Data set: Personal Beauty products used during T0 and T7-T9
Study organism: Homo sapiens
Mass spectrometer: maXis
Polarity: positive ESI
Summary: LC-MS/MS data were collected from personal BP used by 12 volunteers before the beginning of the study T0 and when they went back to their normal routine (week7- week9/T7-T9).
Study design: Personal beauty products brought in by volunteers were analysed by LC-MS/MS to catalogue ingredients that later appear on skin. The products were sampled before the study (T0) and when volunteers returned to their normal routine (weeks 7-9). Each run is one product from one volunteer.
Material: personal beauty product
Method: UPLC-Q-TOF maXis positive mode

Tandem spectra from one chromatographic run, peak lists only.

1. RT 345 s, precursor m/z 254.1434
100.995	80.6
111.116	59.7
125.035	73.6
157.988	37.5
171.061	72.2
195.001	87.5
207.055	55.6
211.091	52.8
214.129	61.1
219.179	32.0
231.059	100.0
239.161	76.4
248.003	57.0

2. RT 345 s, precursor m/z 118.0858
81.886	7.8
118.086	100.0

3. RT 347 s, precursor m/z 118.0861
107.514	23.4
109.309	14.1
118.084	100.0

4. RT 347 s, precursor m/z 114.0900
76.980	10.6
103.508	20.3
112.109	18.6
114.094	100.0

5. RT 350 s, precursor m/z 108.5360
87.004	80.2
97.027	53.1
98.011	100.0
104.018	70.4

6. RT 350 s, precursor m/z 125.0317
90.018	71.1
92.524	67.0
101.527	48.4
112.533	70.1
113.795	69.1
125.033	100.0

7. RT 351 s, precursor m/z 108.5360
90.947	100.0
96.010	72.3
99.049	13.8
99.895	20.0

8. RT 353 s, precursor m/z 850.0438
124.083	80.7
132.076	60.5
319.926	39.5
369.944	39.5
370.208	47.7
406.972	39.5
465.163	62.4
469.654	67.9
577.128	39.5
597.292	52.3
618.797	51.4
646.057	50.4
655.968	43.1
675.969	84.4
703.410	40.4
745.147	50.4
808.001	100.0
808.295	46.8

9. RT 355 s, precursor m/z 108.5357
87.002	14.0
90.947	36.4
97.511	28.0
98.511	100.0
99.534	39.8

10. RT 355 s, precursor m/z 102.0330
79.018	50.0
88.022	53.0
97.028	100.0
100.034	32.3

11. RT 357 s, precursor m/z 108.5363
87.006	23.6
96.011	29.1
97.517	17.2
98.018	20.7
98.416	17.5
98.510	100.0
98.559	3.6

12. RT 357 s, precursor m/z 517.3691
85.099	33.3
132.984	52.0
135.007	37.3
166.085	35.3
222.138	30.0
271.311	38.7
278.892	30.7
294.953	36.0
310.089	28.7
336.886	41.3
337.098	32.0
339.218	39.3
371.119	26.0
384.184	44.7
414.268	30.0
435.107	43.3
491.253	45.3
517.367	100.0

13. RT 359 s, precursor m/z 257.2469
103.071	38.5
105.067	25.4
134.993	55.8
147.049	54.1
173.148	33.6
190.025	34.4
214.921	30.3
221.035	45.1
231.022	41.0
233.984	49.2
239.148	27.9
257.246	100.0

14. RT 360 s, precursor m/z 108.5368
87.002	100.0
90.949	36.1
91.046	47.2
98.013	16.7
99.905	26.4
99.959	18.1
100.074	26.4

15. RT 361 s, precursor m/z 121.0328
79.020	100.0
84.967	87.0
97.031	77.9
102.968	67.5
111.038	75.3

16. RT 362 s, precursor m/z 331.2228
149.062	67.6
165.095	21.2
180.136	19.2
186.922	12.4
217.098	24.4
239.136	12.4
240.081	22.0
278.925	15.6
279.177	26.4
309.138	14.0
322.067	10.4
322.199	20.4
327.318	13.6
329.188	18.4
331.224	100.0

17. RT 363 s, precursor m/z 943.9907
265.164	25.8
309.194	25.8
331.221	23.1
359.037	23.7
417.149	32.8
470.861	28.0
526.824	27.4
589.215	26.9
603.161	42.5
627.386	23.7
629.090	25.3
717.153	27.4
749.859	26.3
850.794	25.3
879.173	32.3
892.527	27.4
899.287	29.6
943.983	100.0

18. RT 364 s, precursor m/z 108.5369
87.009	88.1
88.008	11.9
95.032	100.0
96.009	82.1

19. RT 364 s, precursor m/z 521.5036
185.991	50.0
195.060	36.4
209.040	64.6
238.230	34.5
287.928	40.9
323.188	41.8
337.218	35.4
342.230	36.4
372.983	34.5
373.048	35.4
378.864	40.0
429.230	43.6
429.287	39.1
435.260	48.2
478.279	35.4
480.490	45.5
498.496	37.3
507.498	100.0

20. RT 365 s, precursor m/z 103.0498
82.019	47.3
84.960	80.9
88.022	100.0
100.020	21.4

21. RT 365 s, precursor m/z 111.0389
79.015	34.5
87.002	40.4
88.024	100.0
88.064	7.6
89.024	32.7
91.027	79.0
96.023	55.0
97.027	31.6
97.932	17.5
97.991	32.2
99.011	19.9
99.094	33.9
100.046	8.8
109.041	36.3

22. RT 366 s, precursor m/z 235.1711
179.107	100.0
191.074	71.9
199.033	69.5
216.007	70.7
216.966	46.3
219.082	39.0
220.037	62.2

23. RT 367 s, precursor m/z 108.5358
89.504	7.7
92.012	7.0
97.739	3.8
98.070	7.0
98.511	100.0
99.076	7.7

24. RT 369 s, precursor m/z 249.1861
115.074	29.6
136.074	36.9
165.929	33.0
166.955	22.4
171.996	20.7
174.897	30.7
191.178	26.8
193.117	25.7
194.128	24.0
205.038	31.8
206.153	11.7
231.156	26.2
231.969	33.5
233.006	26.8
249.189	100.0

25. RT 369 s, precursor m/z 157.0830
113.965	18.3
119.966	9.2
157.083	100.0

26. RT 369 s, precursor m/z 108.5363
89.506	30.8
98.511	100.0

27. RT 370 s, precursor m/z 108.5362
87.008	13.7
89.968	78.1
89.998	21.9
90.083	100.0
96.006	79.4

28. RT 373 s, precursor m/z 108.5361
82.444	18.6
89.504	66.1
96.007	48.3
97.513	100.0
98.512	89.0
98.562	9.3
98.849	10.2

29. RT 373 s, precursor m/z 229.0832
80.951	37.5
105.038	37.5
108.042	45.8
151.039	85.0
152.944	40.0
160.988	41.7
197.092	46.7
224.986	15.8
229.085	100.0

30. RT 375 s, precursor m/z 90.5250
79.016	100.0
88.022	94.2

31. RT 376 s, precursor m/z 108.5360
87.113	24.3
90.945	29.7
97.512	51.4
97.723	13.5
98.511	100.0

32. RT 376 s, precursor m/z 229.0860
82.026	28.5
97.062	43.0
105.035	51.7
129.079	20.5
151.041	16.6
152.065	34.4
154.025	15.2
169.924	29.2
175.982	4.0
186.990	32.4
204.972	49.7
205.009	32.4
229.082	100.0

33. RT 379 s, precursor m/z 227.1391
131.971	45.4
155.973	100.0
158.966	87.3
185.025	54.6
186.181	83.7
209.155	74.5
210.863	100.0
217.042	70.9

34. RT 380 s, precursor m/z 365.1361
90.976	40.5
173.119	23.3
182.991	48.3
219.044	25.0
251.159	37.1
271.108	36.2
274.062	44.8
275.150	51.7
301.141	25.0
321.040	29.3
334.111	25.9
335.275	42.2
363.056	45.7
365.140	100.0

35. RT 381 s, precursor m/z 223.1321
103.982	22.7
113.965	40.2
136.901	20.3
139.040	28.3
159.969	23.9
163.075	37.1
164.001	27.5
177.051	21.5
181.086	100.0
200.078	22.7
223.129	17.1

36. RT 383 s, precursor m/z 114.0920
87.045	31.5
114.089	100.0

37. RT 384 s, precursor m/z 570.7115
89.059	45.6
103.069	47.0
131.079	26.2
133.086	100.0
153.081	32.7
177.112	39.1
208.137	31.7
210.122	37.6
215.026	25.7
221.144	28.2
301.172	26.7
321.753	32.2
328.117	31.2
393.877	25.7
417.251	29.7
459.285	24.8
539.096	28.7
553.275	25.7

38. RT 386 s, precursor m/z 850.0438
131.072	25.7
177.120	19.9
219.062	22.8
263.148	25.7
335.945	21.2
402.796	18.3
440.902	17.0
469.972	20.3
488.924	23.7
508.250	19.5
563.978	27.0
675.990	17.0
714.190	24.9
741.374	19.9
807.994	100.0
811.100	24.9
847.046	19.5
850.055	20.8

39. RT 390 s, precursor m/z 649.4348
102.065	44.7
103.039	61.7
124.083	43.3
131.077	46.1
133.084	69.5
146.092	78.7
168.107	48.2
207.785	52.5
221.139	45.4
254.139	44.7
257.296	46.8
296.926	56.7
358.280	44.7
362.760	43.3
369.302	48.2
560.359	44.7
583.184	46.1
637.944	100.0

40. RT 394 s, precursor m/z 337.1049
119.081	41.8
125.035	72.7
151.088	16.4
201.995	73.6
209.065	19.1
216.928	45.5
253.148	48.2
272.117	36.4
273.050	37.3
275.153	53.6
278.898	30.0
309.197	59.1
314.139	48.2
319.282	90.9
337.103	100.0

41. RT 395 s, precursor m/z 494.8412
89.055	86.9
89.076	62.3
112.122	54.6
113.128	48.5
124.081	53.9
133.084	100.0
144.076	54.6
146.094	52.3
164.108	49.2
177.114	50.0
187.946	58.4
188.115	53.1
250.174	49.2
334.235	59.2
343.983	48.5
349.182	88.5
383.288	54.6
486.992	56.9

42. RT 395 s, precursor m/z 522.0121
89.058	30.2
102.069	30.2
107.914	33.0
113.066	33.0
133.085	100.0
177.110	48.8
199.127	32.5
239.188	32.5
243.152	58.8
272.829	33.0
296.183	29.7
327.203	29.7
397.202	37.8
460.291	30.2
471.961	31.6
499.020	45.9
515.013	34.4
516.666	30.6

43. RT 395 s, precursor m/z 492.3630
89.058	44.5
124.085	29.8
133.086	100.0
135.104	32.3
142.094	28.1
166.090	31.9
175.089	31.9
177.112	34.4
199.128	26.5
221.134	43.7
285.823	27.7
301.282	28.6
307.675	30.7
339.716	29.0
349.250	30.7
437.240	30.7
485.269	29.4
488.977	36.5

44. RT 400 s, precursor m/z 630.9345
87.046	56.4
133.087	82.9
134.089	48.7
177.110	48.7
177.136	61.5
190.121	54.7
221.138	89.7
271.161	51.3
287.169	66.7
305.861	64.9
336.802	52.1
368.249	55.6
371.223	49.6
374.047	56.4
466.969	54.7
553.350	49.6
597.866	100.0
627.883	50.4

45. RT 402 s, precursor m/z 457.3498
89.057	11.5
125.030	10.0
155.097	11.7
169.114	8.6
177.110	11.2
182.062	16.2
225.069	7.8
225.284	8.7
262.926	8.4
293.143	8.6
331.098	9.3
378.222	8.7
383.242	9.3
423.254	8.9
430.912	11.5
430.994	11.0
441.322	8.7
457.347	100.0

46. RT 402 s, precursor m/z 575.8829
89.057	40.6
133.085	46.3
155.095	40.6
157.087	50.4
168.043	43.9
177.112	42.3
186.124	47.1
321.186	42.3
338.237	51.2
357.772	42.3
371.222	48.7
376.994	45.5
391.018	40.6
416.261	42.3
564.890	51.2
564.923	52.0
567.864	52.8
575.889	100.0

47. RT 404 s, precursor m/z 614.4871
107.069	57.2
111.116	48.5
133.086	51.4
166.090	47.1
177.112	55.8
178.122	45.6
295.199	44.2
353.233	41.3
371.221	100.0
372.269	44.9
411.964	40.6
512.742	41.3
518.177	39.1
529.295	42.0
545.410	46.4
597.450	78.9
598.448	65.9
612.453	39.8

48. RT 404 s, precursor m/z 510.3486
89.060	96.6
158.153	47.5
166.087	50.0
177.114	50.0
195.212	66.1
232.136	59.3
254.142	55.1
284.202	52.5
285.182	50.8
295.988	48.3
301.272	57.6
335.767	49.1
338.237	49.1
499.353	48.3
501.342	100.0
501.826	50.0
502.352	51.7
507.507	53.4

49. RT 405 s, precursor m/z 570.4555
89.057	80.7
124.085	53.1
125.153	44.6
133.085	100.0
165.115	43.8
177.114	41.5
213.065	44.6
221.138	39.2
283.182	56.9
285.155	51.5
327.195	100.0
463.265	62.3
525.287	73.1
532.277	44.6
536.425	44.6
553.430	61.5
554.430	69.2
564.342	43.1

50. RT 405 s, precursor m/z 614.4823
89.057	80.7
133.080	37.3
151.098	34.7
177.115	64.6
189.043	36.0
224.158	45.3
232.139	42.7
262.916	34.0
266.165	37.3
345.219	34.0
350.235	36.7
403.203	37.3
480.852	34.0
597.459	58.6
611.882	38.7
612.475	37.3
612.571	34.7
614.479	100.0

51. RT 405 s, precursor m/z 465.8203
80.946	46.0
124.087	57.7
131.070	43.8
133.084	78.1
166.093	48.9
177.120	64.9
199.134	49.6
232.134	100.0
252.175	43.8
265.175	62.1
298.171	49.6
362.221	56.9
363.226	48.2
373.793	44.5
384.215	48.9
431.287	46.7
448.877	51.8
458.300	50.3

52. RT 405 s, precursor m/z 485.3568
89.070	85.5
98.105	62.6
133.087	66.3
140.158	81.9
173.072	80.7
177.109	59.0
242.969	63.9
255.256	60.3
258.288	89.2
331.297	80.7
366.792	97.6
384.241	100.0
384.741	60.3
395.247	67.5
395.741	68.7
398.205	66.3
422.019	68.7
427.201	59.0

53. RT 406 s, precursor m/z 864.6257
113.135	24.4
131.982	25.2
133.083	19.6
140.877	19.2
177.109	19.2
188.101	28.4
213.158	17.6
221.141	21.2
293.190	22.0
309.288	21.6
332.801	29.6
465.321	28.4
477.028	19.2
480.734	20.0
651.337	21.2
769.298	22.4
861.936	23.6
864.629	100.0

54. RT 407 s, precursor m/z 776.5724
102.069	7.7
124.078	10.1
133.085	8.7
134.087	7.9
177.111	8.5
179.129	8.9
256.117	8.1
256.913	8.2
258.253	7.2
345.974	7.3
353.212	8.3
547.326	11.8
707.486	10.5
749.451	8.1
759.550	17.1
763.168	7.8
774.570	7.9
776.571	100.0

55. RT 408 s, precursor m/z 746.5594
89.059	34.9
133.082	89.2
134.085	39.5
302.948	40.3
349.181	46.5
444.843	39.5
447.211	36.4
470.787	38.8
481.820	38.0
504.310	39.5
566.001	36.4
583.089	40.3
588.945	41.9
683.761	50.4
730.588	50.4
737.207	48.1
745.033	37.2
746.561	100.0

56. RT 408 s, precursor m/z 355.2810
121.105	67.8
133.099	44.9
135.116	44.9
155.182	64.4
166.167	46.6
169.979	37.3
217.092	44.9
221.129	38.1
240.065	44.9
243.208	48.3
267.247	39.8
313.199	39.0
313.959	61.0
314.301	40.7
331.797	50.8
337.054	55.9
337.229	36.5
355.277	100.0

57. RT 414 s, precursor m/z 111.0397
87.007	97.4
90.005	72.7
96.007	94.8
99.009	67.5
100.012	85.7
109.032	100.0

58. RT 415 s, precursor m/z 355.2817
97.047	43.5
121.072	51.5
135.079	40.6
140.061	31.9
167.070	40.6
182.121	33.3
247.121	31.9
286.896	50.0
288.917	100.0
295.158	30.4
299.917	44.9
309.180	33.3
331.203	41.3
331.304	55.1
331.880	34.8
333.047	42.7
349.328	45.7
355.278	87.7

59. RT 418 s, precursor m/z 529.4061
97.099	31.1
188.098	32.6
221.037	40.0
221.132	34.8
243.956	31.1
283.264	35.5
287.182	37.0
297.248	31.1
303.117	61.5
313.139	31.1
446.232	33.3
481.855	44.4
497.219	40.7
498.012	40.7
510.768	34.8
516.250	33.3
527.399	31.9
529.411	100.0

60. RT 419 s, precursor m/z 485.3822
177.110	16.3
192.941	16.7
207.213	22.2
223.070	20.1
226.952	20.5
267.263	23.4
271.328	19.7
333.912	19.7
351.189	26.8
383.748	26.8
414.875	33.9
442.373	18.8
444.747	16.7
451.193	23.4
461.782	18.8
482.266	23.0
482.825	23.9
485.380	100.0

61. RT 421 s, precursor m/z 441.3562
140.064	18.3
257.146	22.7
268.819	20.7
277.827	10.0
299.219	16.3
303.076	8.7
306.891	17.3
307.212	19.7
307.243	22.0
336.850	11.7
370.208	12.7
374.982	9.3
423.320	16.3
423.381	19.0
434.987	14.3
438.331	6.3
439.834	17.3
441.354	100.0

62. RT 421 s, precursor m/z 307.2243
108.071	9.9
142.944	7.4
153.003	9.9
208.118	12.5
235.114	16.2
248.977	7.4
265.786	9.1
276.140	8.7
284.098	6.7
285.161	4.1
287.823	6.5
288.130	9.7
303.179	7.6
307.224	100.0

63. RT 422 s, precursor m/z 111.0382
77.998	63.3
99.012	100.0
100.010	98.9
100.072	12.2

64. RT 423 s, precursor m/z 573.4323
89.060	68.4
185.081	46.1
191.057	53.9
199.126	55.6
221.138	66.7
283.263	42.7
303.196	35.0
316.186	35.0
317.183	35.9
393.206	53.0
477.227	47.9
503.292	35.9
511.388	43.6
513.251	39.3
540.481	42.7
551.654	56.4
571.481	42.7
573.432	100.0

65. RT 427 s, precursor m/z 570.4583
87.048	46.8
89.057	46.8
133.090	51.5
142.092	45.0
144.078	41.4
208.130	42.0
221.126	43.8
296.882	36.1
308.984	50.3
335.189	39.1
353.259	34.9
371.157	36.7
371.228	100.0
379.968	42.6
441.274	38.5
444.835	36.7
568.018	40.8
570.458	85.8

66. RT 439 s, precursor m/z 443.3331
85.108	24.3
89.057	16.3
129.054	20.3
146.099	27.5
205.095	21.4
232.130	19.6
240.910	18.1
244.985	24.3
247.080	18.8
311.109	16.3
362.889	11.6
375.116	14.9
403.071	13.0
411.303	15.6
419.202	19.2
429.337	12.0
441.354	28.6
443.329	100.0

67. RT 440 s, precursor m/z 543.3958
89.064	40.3
111.072	42.5
133.085	100.0
135.099	32.8
149.084	41.9
167.096	32.8
177.112	44.6
290.893	34.4
333.185	34.9
352.265	37.6
415.806	37.1
428.254	39.8
436.779	34.9
439.264	36.0
483.786	34.4
527.791	36.0
534.883	52.7
535.385	55.4

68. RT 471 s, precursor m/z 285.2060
85.100	30.5
86.105	17.5
117.018	35.4
151.010	8.1
201.117	100.0
202.114	17.0
216.925	23.3
242.855	26.9
245.112	22.4
260.893	18.4
283.231	16.1

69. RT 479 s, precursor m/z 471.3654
80.946	6.9
110.946	3.1
138.904	8.9
177.112	9.7
217.104	6.6
295.797	7.1
319.738	10.2
385.171	8.5
408.835	7.5
431.073	2.2
451.028	7.2
468.349	5.6
469.167	3.0
471.364	100.0

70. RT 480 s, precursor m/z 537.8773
133.087	90.3
144.078	47.0
177.114	46.3
276.148	51.5
276.176	50.0
278.212	48.5
313.309	50.0
332.181	52.2
375.195	56.7
417.244	100.0
483.358	49.2
526.886	90.3
527.391	90.3
529.371	55.2
530.266	53.7
530.353	48.5
535.120	68.7
537.878	85.8

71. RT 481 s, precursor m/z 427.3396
184.892	10.9
188.076	14.2
227.066	13.6
274.856	19.5
275.186	9.4
297.913	16.2
348.778	11.5
369.921	18.6
400.060	10.9
411.775	13.0
425.285	10.6
425.322	9.4
425.789	3.2
427.339	100.0

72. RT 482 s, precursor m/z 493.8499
83.084	35.4
89.060	77.2
121.028	34.0
124.081	32.6
155.101	34.9
166.086	63.2
210.117	33.0
225.249	30.7
243.151	33.0
300.235	60.9
357.328	31.2
362.234	32.1
366.275	30.7
373.215	100.0
374.212	40.0
485.336	91.2
486.338	46.0
493.854	37.2

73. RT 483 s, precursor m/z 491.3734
89.061	57.0
99.114	46.7
124.076	46.7
133.084	92.6
144.076	48.9
164.100	52.6
168.110	58.5
177.111	49.6
188.098	48.9
199.117	45.9
236.120	45.9
243.152	100.0
294.059	51.9
331.192	56.3
349.893	50.4
373.214	77.8
474.337	54.8
484.359	59.3

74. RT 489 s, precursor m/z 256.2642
85.099	9.6
89.057	8.2
90.977	6.3
109.099	8.2
111.112	7.4
113.961	8.8
125.037	7.5
168.118	6.6
174.130	9.6
200.940	6.2
213.925	7.4
219.209	6.6
228.849	7.1
237.255	11.5
240.102	6.8
243.894	6.6
249.967	6.9
256.263	100.0
